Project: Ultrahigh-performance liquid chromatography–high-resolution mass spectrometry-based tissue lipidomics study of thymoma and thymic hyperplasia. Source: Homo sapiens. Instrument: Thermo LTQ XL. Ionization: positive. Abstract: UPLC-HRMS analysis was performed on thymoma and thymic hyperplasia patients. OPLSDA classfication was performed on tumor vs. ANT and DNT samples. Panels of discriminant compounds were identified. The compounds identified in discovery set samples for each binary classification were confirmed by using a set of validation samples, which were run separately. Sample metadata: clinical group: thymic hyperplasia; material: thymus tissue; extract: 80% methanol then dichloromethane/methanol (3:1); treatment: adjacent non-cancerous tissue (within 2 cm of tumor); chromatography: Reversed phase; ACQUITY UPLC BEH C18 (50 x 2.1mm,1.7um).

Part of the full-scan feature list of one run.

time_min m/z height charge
12.22 113.107 2.9e4 -
12.22 798.600 1.5e4 -
12.22 849.654 1.2e4 -
12.23 118.086 9.3e4 -
12.25 813.683 3.8e4 1
12.26 819.592 4.1e4 -
12.26 198.311 1.3e4 -
12.28 831.694 5.9e4 1
12.28 384.328 9.1e3 -
12.33 776.615 2.2e4 1
12.33 200.184 1.0e4 -
12.36 803.633 1.9e4 -
12.38 429.417 1.5e4 -
12.39 820.595 1.0e4 -
12.41 384.338 1.8e4 -
12.41 429.420 1.2e4 -
12.43 802.631 4.2e4 -
12.44 111.091 2.5e4 -
12.44 788.556 9.9e3 -
12.51 132.102 8.9e4 -
12.51 874.666 1.0e4 -
12.51 825.681 9.0e3 1
12.58 429.393 1.2e4 1
12.63 898.726 1.6e4 1
12.64 800.671 7.1e4 -
12.66 186.044 1.0e5 -
12.69 586.539 2.1e4 1
12.71 830.680 2.0e4 1
12.71 801.673 1.3e4 -
12.76 850.668 9.4e4 1
12.76 829.678 4.5e4 -
12.76 130.159 1.8e4 -
12.76 198.311 1.4e4 -
12.76 691.605 1.0e4 -
12.79 338.328 9.3e3 -
12.79 664.576 9.0e3 -
12.82 690.602 3.1e4 -
12.82 688.586 9.0e3 -
12.84 800.652 2.7e4 1
12.84 618.514 2.6e4 1
12.84 783.608 2.0e4 1
12.84 198.308 1.1e4 -
12.84 667.526 9.9e3 1
12.86 663.575 5.6e4 -
12.87 824.651 4.4e4 1
12.87 614.562 4.0e4 -
12.89 633.485 5.4e4 1
12.91 782.606 5.0e4 -
12.92 617.511 8.9e4 -
12.92 384.337 1.8e4 -
13.05 659.500 2.4e4 1
13.07 643.526 3.0e4 1
13.07 704.557 1.0e4 -
13.09 666.603 1.0e5 1
13.09 876.684 6.5e4 1
13.09 200.178 9.2e3 -
13.19 332.331 1.0e4 -
13.19 1134.786 9.8e3 1
13.20 782.593 1.8e4 1
13.20 384.336 1.5e4 -
13.30 125.986 2.8e4 -
13.32 167.013 8.7e4 -
13.33 623.644 2.0e4 1
13.39 826.666 2.0e4 -
13.39 104.107 1.9e4 -
13.39 798.599 1.9e4 -
13.40 273.254 1.2e4 -
13.40 833.622 9.2e3 -
13.42 436.341 2.6e4 1
13.42 122.096 2.0e4 -
13.42 427.389 1.7e4 -
13.44 384.338 1.3e4 -
13.44 429.393 1.3e4 -
13.47 103.122 2.8e4 -
13.47 429.415 1.7e4 -
13.49 664.587 2.7e4 1
13.49 125.107 1.8e4 -
13.49 832.619 1.7e4 -
13.49 338.329 9.3e3 -
13.65 630.617 1.2e4 -
13.69 643.526 1.7e4 -
13.70 426.319 2.6e4 -
13.70 814.610 1.1e4 -
13.72 198.309 1.4e4 -
13.72 813.524 9.9e3 3
13.73 813.574 1.4e4 -
13.73 814.774 9.5e3 -
13.75 813.648 6.3e4 -
13.75 813.756 3.6e4 1
13.75 813.611 3.2e4 -
13.77 814.568 1.3e4 -
13.77 826.162 1.1e4 -
13.78 835.664 7.0e4 1
13.78 883.646 3.0e4 1
13.78 203.424 1.7e4 2
13.78 795.674 1.1e4 -
13.78 426.821 1.0e4 -
13.78 838.628 9.5e3 -
13.78 814.783 9.0e3 -
13.80 814.717 5.0e4 1
